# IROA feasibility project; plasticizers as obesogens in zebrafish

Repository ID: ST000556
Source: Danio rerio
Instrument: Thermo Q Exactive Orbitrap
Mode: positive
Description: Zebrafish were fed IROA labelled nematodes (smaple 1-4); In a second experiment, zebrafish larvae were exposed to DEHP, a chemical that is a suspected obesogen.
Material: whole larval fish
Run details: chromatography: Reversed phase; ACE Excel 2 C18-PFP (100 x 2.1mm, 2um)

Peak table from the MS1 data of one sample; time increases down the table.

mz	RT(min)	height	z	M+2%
330.204	8.16	7.9e4	1	-
119.013	8.16	6.8e4	-	-
144.021	8.16	4.8e4	-	-
246.169	8.16	1.4e5	-	-
299.089	8.17	7.0e4	1	-
283.115	8.17	1.8e5	-	-
199.987	8.18	2.4e5	-	-
395.410	8.18	6.4e4	-	-
191.068	8.18	4.6e4	-	-
309.130	8.18	8.8e4	1	-
83.517	8.18	7.2e4	-	-
73.532	8.18	7.0e4	-	-
256.129	8.19	1.2e5	-	-
248.111	8.19	6.4e4	1	-
82.022	8.20	1.9e5	-	-
267.120	8.21	2.8e5	1	-
169.086	8.21	1.9e5	1	-
283.094	8.21	5.0e4	-	-
234.133	8.21	5.6e4	-	-
245.137	8.21	5.0e4	-	-
262.165	8.21	5.0e4	-	-
564.360	8.22	5.0e4	1	-
278.159	8.22	5.6e4	-	-
211.094	8.23	2.0e5	1	-
329.156	8.23	1.2e5	1	-
83.517	8.23	7.4e4	-	-
83.536	8.24	8.7e4	-	-
269.135	8.24	2.0e5	1	-
170.118	8.24	1.6e5	1	-
90.505	8.24	9.3e4	-	-
188.128	8.25	1.2e5	1	-
210.109	8.25	5.3e4	-	-
129.091	8.26	4.6e4	-	-
242.149	8.27	1.3e5	-	-
172.096	8.27	1.3e5	1	-
178.117	8.27	6.2e4	-	-
234.132	8.27	6.0e4	1	-
313.162	8.27	1.1e5	1	-
299.090	8.27	7.7e4	1	-
83.037	8.27	6.4e4	-	-
90.507	8.28	6.3e4	-	-
295.114	8.28	1.2e5	1	-
168.065	8.28	1.2e5	1	-
94.521	8.28	5.5e4	-	-
89.507	8.29	2.0e5	-	-
265.104	8.29	1.5e5	1	-
77.999	8.29	7.1e4	-	-
96.526	8.29	5.3e4	-	-
90.549	8.30	1.0e5	-	-
297.130	8.30	5.3e4	-	-
227.128	8.30	4.6e4	-	-
102.060	8.30	7.4e4	-	-
202.144	8.31	1.3e5	-	-
83.517	8.31	7.4e4	-	-
281.099	8.31	5.7e4	-	-
130.509	8.32	4.9e4	-	-
73.532	8.33	7.9e4	-	-
334.140	8.33	7.2e4	1	-
162.008	8.33	5.5e4	-	-
231.153	8.34	9.4e4	-	-
230.150	8.34	6.4e4	-	-
82.022	8.35	2.0e5	-	-
231.123	8.35	5.2e4	-	-
287.088	8.35	9.6e4	1	-
83.037	8.35	7.7e4	-	-
192.102	8.35	9.3e4	1	-
91.524	8.36	1.4e5	-	-
244.128	8.36	1.1e5	-	-
236.110	8.36	5.4e4	-	-
313.162	8.36	1.2e5	1	-
283.151	8.36	9.6e4	1	-
137.132	8.37	1.7e5	1	-
83.536	8.37	9.5e4	-	-
269.135	8.38	1.0e5	1	-
309.130	8.38	9.4e4	1	-
83.517	8.38	7.2e4	-	-
83.037	8.38	6.3e4	-	-
195.993	8.38	4.6e4	-	-
90.503	8.39	9.9e4	-	-
235.094	8.39	1.1e5	-	-
169.122	8.39	7.4e4	-	-
151.112	8.39	6.7e4	-	-
265.104	8.39	1.0e5	1	-
278.159	8.39	6.0e4	-	-
209.115	8.40	1.5e5	1	-
283.115	8.40	1.2e5	1	-
115.075	8.40	1.1e5	-	-
299.089	8.40	5.9e4	-	-
311.088	8.40	1.3e5	1	-
290.159	8.40	1.3e5	1	-
88.076	8.40	1.2e5	-	-
296.118	8.40	5.5e4	-	-
197.070	8.40	4.7e4	2	-
89.507	8.41	2.1e5	-	-
273.133	8.42	6.9e4	-	-
169.086	8.42	1.5e5	-	-
283.151	8.42	5.6e4	-	-
187.097	8.42	7.4e4	-	-
204.122	8.42	5.3e4	-	-
273.167	8.43	1.6e5	1	-
251.185	8.43	1.3e5	1	-
168.109	8.43	1.2e5	2	-
216.133	8.44	5.3e4	-	-
150.127	8.44	5.0e4	-	-
287.088	8.44	1.3e5	1	-
90.548	8.45	1.0e5	-	-
228.133	8.45	7.6e4	-	-
73.532	8.45	7.1e4	-	-
297.130	8.45	5.6e4	-	-
353.156	8.45	5.2e4	1	-
89.507	8.46	2.1e5	-	-
109.101	8.46	1.0e5	1	-
83.037	8.46	6.7e4	-	-
179.110	8.47	1.8e5	1	-
83.517	8.48	8.5e4	-	-
244.128	8.50	7.4e4	-	-
229.141	8.50	8.1e4	-	-
129.509	8.50	7.7e4	-	-
148.039	8.50	5.2e4	-	-
313.070	8.51	3.0e5	1	-
130.024	8.51	2.0e5	-	-
505.132	8.51	2.0e5	1	-
190.002	8.51	1.4e5	-	-
285.521	8.51	1.4e5	2	-
117.500	8.51	1.3e5	-	-
170.034	8.51	1.2e5	-	-
140.010	8.51	8.9e4	-	-
738.221	8.51	8.3e4	1	-
207.158	8.51	7.9e4	-	-
231.028	8.51	7.8e4	-	-
150.023	8.51	3.8e5	2	-
175.013	8.51	3.5e5	2	-
147.018	8.51	3.4e5	-	-
305.030	8.51	2.3e5	1	-
126.505	8.51	2.1e5	-	-
153.018	8.51	1.8e5	-	-
125.023	8.51	1.6e5	-	-
405.081	8.51	1.6e5	1	-
228.990	8.51	1.3e5	-	-
459.255	8.51	1.2e5	1	-
385.219	8.51	1.2e5	1	-
135.042	8.51	1.2e5	-	-
489.170	8.51	1.2e5	1	-
158.526	8.51	1.1e5	2	-
107.013	8.51	9.5e4	-	-
278.060	8.51	8.9e4	-	-
136.531	8.51	8.9e4	-	-
254.045	8.51	8.7e4	-	-
108.494	8.51	6.8e4	-	-
201.050	8.51	6.3e4	-	-
511.151	8.51	6.2e4	-	-
121.019	8.51	6.0e4	-	-
138.514	8.52	3.0e5	-	-
257.008	8.52	1.8e5	-	-
141.532	8.52	1.1e5	-	-
318.049	8.52	1.0e5	-	-
272.053	8.52	8.8e4	-	-
114.018	8.52	6.4e4	-	-
125.096	8.52	6.0e4	-	-
70.029	8.52	5.9e4	-	-
527.113	8.52	4.7e4	-	-
353.156	8.52	6.4e4	-	-
276.951	8.52	5.2e4	-	-
316.223	8.52	5.1e4	-	-
278.159	8.52	1.6e5	-	-
292.174	8.52	5.8e4	-	-
169.049	8.52	5.2e4	-	-
331.079	8.52	5.1e4	-	-
260.149	8.52	5.0e4	-	-
306.190	8.53	1.6e5	1	-
115.075	8.53	1.6e5	-	-
329.157	8.53	9.4e4	1	-
143.106	8.53	7.3e4	-	-
83.517	8.53	6.3e4	-	-
299.089	8.54	7.5e4	-	-
90.507	8.55	7.1e4	-	-
269.135	8.55	6.3e4	-	-
363.237	8.55	4.9e4	-	-
285.130	8.55	1.4e5	1	-
83.037	8.55	7.5e4	-	-
139.075	8.56	6.2e4	-	-
253.104	8.56	4.8e4	-	-
129.091	8.57	6.3e4	-	-
148.052	8.57	2.9e5	-	-
175.096	8.57	2.0e5	1	-
136.544	8.57	1.7e5	-	-
83.536	8.58	8.5e4	-	-
235.094	8.58	7.8e4	1	-
70.514	8.58	5.0e4	-	-
89.507	8.59	2.0e5	-	-
213.111	8.59	8.4e4	1	-
102.006	8.59	7.4e4	-	-
313.162	8.61	1.9e5	1	-
295.114	8.61	1.5e5	1	-
90.548	8.61	1.1e5	-	-
90.506	8.61	8.0e4	-	-
290.159	8.61	5.8e4	-	-
130.509	8.61	5.3e4	-	-
311.089	8.61	4.7e4	-	-
83.517	8.61	7.7e4	-	-
156.042	8.63	2.1e5	1	-
265.104	8.63	6.4e4	1	-
138.055	8.63	5.1e4	-	-
89.507	8.64	2.0e5	-	-
83.037	8.64	6.8e4	-	-
82.022	8.64	2.0e5	-	-
222.134	8.65	5.4e4	-	-
70.514	8.65	5.0e4	-	-
168.110	8.65	4.6e4	-	-
363.237	8.65	5.9e4	1	-
190.071	8.66	1.8e5	-	-
355.172	8.66	5.9e4	-	-
149.045	8.66	3.8e5	-	-
287.088	8.66	7.8e4	1	-
181.122	8.66	5.8e4	-	-
89.507	8.67	2.0e5	-	-
194.080	8.67	8.1e4	1	-
200.101	8.67	4.6e4	-	-
90.503	8.67	9.8e4	-	-
341.157	8.67	9.4e4	1	-
102.063	8.67	6.0e4	-	-
186.019	8.68	6.9e4	-	-
167.055	8.68	2.7e5	-	-
90.507	8.68	6.3e4	-	-
329.157	8.70	4.0e5	1	3
349.114	8.70	9.7e4	1	-
345.131	8.70	6.8e4	1	-
271.152	8.70	9.1e4	-	-
90.550	8.70	7.1e4	-	-
283.115	8.71	2.4e5	1	-
299.090	8.71	7.6e4	-	-
278.159	8.71	1.1e5	-	-
297.129	8.71	5.7e4	-	-
90.507	8.71	6.9e4	-	-
102.061	8.72	8.1e4	-	-
153.050	8.72	7.0e4	-	-
164.558	8.72	5.7e4	-	-
212.140	8.72	1.0e5	-	-
221.609	8.72	5.4e4	2	-
201.096	8.72	5.0e4	2	-
363.237	8.73	1.6e5	1	-
181.099	8.73	1.3e5	2	-
241.105	8.73	7.2e4	-	-
89.507	8.74	2.1e5	-	-
285.130	8.74	1.0e5	-	-
102.006	8.74	7.9e4	-	-
169.086	8.75	1.5e5	1	-
311.146	8.75	8.4e4	-	-
83.517	8.75	7.3e4	-	-
155.070	8.76	7.5e4	-	-
147.044	8.76	6.2e4	-	-
109.065	8.76	5.7e4	-	-
91.524	8.77	1.4e5	-	-
341.157	8.77	5.4e4	1	-
171.101	8.78	1.6e5	1	-
144.039	8.78	5.3e4	-	-
89.507	8.78	2.4e5	-	-
208.096	8.78	2.1e5	1	-
111.080	8.78	1.2e5	-	-
101.096	8.78	7.8e4	-	-
89.060	8.78	3.5e5	1	-
121.557	8.78	1.5e5	-	-
84.064	8.78	8.7e4	-	-
188.128	8.78	8.4e4	-	-
193.083	8.78	7.9e4	-	-
153.091	8.78	7.7e4	-	-
77.999	8.78	5.8e4	-	-
218.984	8.78	5.0e4	-	-
208.190	8.79	3.4e5	1	-
142.070	8.79	2.7e5	-	-
194.175	8.79	1.4e5	1	-
168.016	8.79	9.7e4	-	-
142.123	8.79	7.6e4	-	-
247.085	8.79	5.9e4	-	-
130.086	8.79	5.8e4	-	-
119.054	8.79	4.9e4	-	-
130.562	8.79	3.1e5	-	-
201.089	8.79	7.9e4	-	-
83.037	8.79	7.7e4	-	-
145.122	8.79	4.7e4	-	-
181.162	8.80	7.8e4	-	-
255.121	8.80	5.2e4	-	-
277.104	8.81	5.7e4	-	-
90.550	8.81	9.2e4	-	-
102.062	8.81	7.4e4	-	-
217.133	8.82	7.5e4	1	-
73.532	8.82	7.2e4	-	-
77.999	8.83	5.5e4	-	-
341.193	8.83	5.1e4	-	-
345.131	8.83	5.7e4	-	-
329.157	8.84	3.8e5	1	-
324.200	8.84	7.3e4	1	-
183.101	8.84	5.5e4	1	-
90.503	8.84	9.7e4	-	-
313.162	8.85	1.8e5	1	-
212.101	8.85	6.6e4	-	-
206.081	8.85	1.6e5	1	-
197.115	8.85	7.5e4	-	-
152.036	8.85	5.2e4	-	-
91.024	8.86	2.1e5	-	-
285.130	8.86	1.5e5	1	-
82.022	8.87	2.0e5	-	-
70.514	8.87	4.7e4	-	-
73.532	8.87	8.1e4	-	-
89.507	8.88	2.2e5	-	-
251.125	8.88	1.0e5	1	-
211.133	8.88	5.6e4	-	-
188.128	8.88	5.1e4	-	-
90.507	8.89	7.2e4	-	-
245.137	8.90	1.4e5	1	-
171.565	8.90	4.7e4	-	-
345.152	8.91	6.9e4	-	-
90.504	8.92	1.0e5	-	-
297.130	8.92	5.0e4	-	-
179.063	8.92	1.0e5	1	-
341.157	8.93	1.6e5	1	-
83.037	8.93	7.1e4	-	-
217.107	8.93	3.1e5	1	-
266.160	8.93	5.9e4	-	-
287.088	8.93	5.8e4	-	-
234.133	8.94	1.1e5	1	-
293.135	8.94	5.2e4	-	-
167.085	8.94	4.8e4	-	-
82.022	8.95	2.0e5	-	-
363.237	8.95	5.8e4	-	-
89.507	8.95	1.9e5	-	-
253.177	8.95	1.2e5	1	-
195.174	8.95	5.4e4	-	-
177.164	8.95	4.8e4	-	-
280.174	8.96	4.9e4	-	-
309.226	8.96	1.5e5	1	-
331.208	8.96	1.2e5	1	-
365.119	8.96	8.2e4	1	-
82.022	8.97	1.9e5	-	-
285.130	8.98	2.0e5	1	-
90.549	8.98	1.1e5	-	-
90.507	8.98	7.2e4	-	-
265.104	8.98	5.2e4	-	-
153.054	8.99	1.7e5	1	-
83.037	8.99	6.5e4	-	-
129.127	8.99	1.3e5	-	-
97.534	8.99	6.0e4	1	-
102.006	9.00	8.3e4	-	-
363.237	9.02	6.6e4	1	-
152.947	9.02	6.2e4	-	-
73.532	9.02	7.5e4	-	-
221.609	9.03	9.7e4	2	-
83.517	9.03	9.3e4	-	-
90.550	9.03	7.2e4	-	-
102.063	9.03	6.3e4	-	-
89.507	9.03	2.1e5	-	-
225.111	9.03	5.2e4	-	-
207.158	9.04	2.8e5	1	-
229.141	9.04	1.7e5	-	-
224.185	9.04	1.1e5	1	-
311.145	9.05	4.6e4	-	-
329.156	9.05	3.5e5	1	-
90.507	9.06	6.2e4	-	-
70.514	9.06	5.5e4	-	-
131.533	9.06	6.1e4	-	-
345.227	9.06	8.8e4	1	-
177.127	9.08	7.1e4	-	-
218.138	9.08	1.0e5	-	-
82.022	9.09	1.9e5	-	-
343.172	9.09	6.7e4	1	-
201.112	9.09	6.3e4	-	-
223.093	9.09	5.1e4	-	-
183.101	9.10	1.4e5	1	-
102.006	9.10	8.6e4	-	-
239.088	9.11	5.2e4	-	-
363.237	9.11	5.0e4	-	-
90.506	9.11	7.3e4	-	-
399.199	9.11	6.2e4	1	-
82.022	9.12	1.9e5	-	-
83.517	9.12	8.0e4	-	-
277.104	9.14	9.7e4	1	-
89.507	9.14	2.1e5	-	-
82.022	9.14	2.1e5	-	-
272.148	9.14	4.8e4	-	-
255.121	9.14	4.7e4	-	-
91.524	9.15	1.2e5	-	-
248.111	9.15	7.0e4	-	-
236.110	9.15	6.6e4	-	-
256.129	9.15	1.4e5	-	-
329.157	9.16	3.5e5	1	-
244.129	9.16	1.4e5	-	-
202.122	9.16	1.0e5	1	11
73.532	9.16	7.9e4	-	-
113.059	9.16	7.4e4	-	-
197.119	9.16	5.3e4	-	-
162.055	9.16	4.8e4	-	-
90.504	9.16	9.7e4	-	-
387.198	9.18	1.1e5	1	-
83.517	9.18	8.5e4	-	-
269.136	9.18	9.4e4	1	-
83.536	9.18	8.9e4	-	-
177.127	9.20	2.1e5	1	-
345.152	9.20	7.5e4	-	-
73.532	9.20	8.5e4	-	-
177.148	9.20	7.3e4	-	-
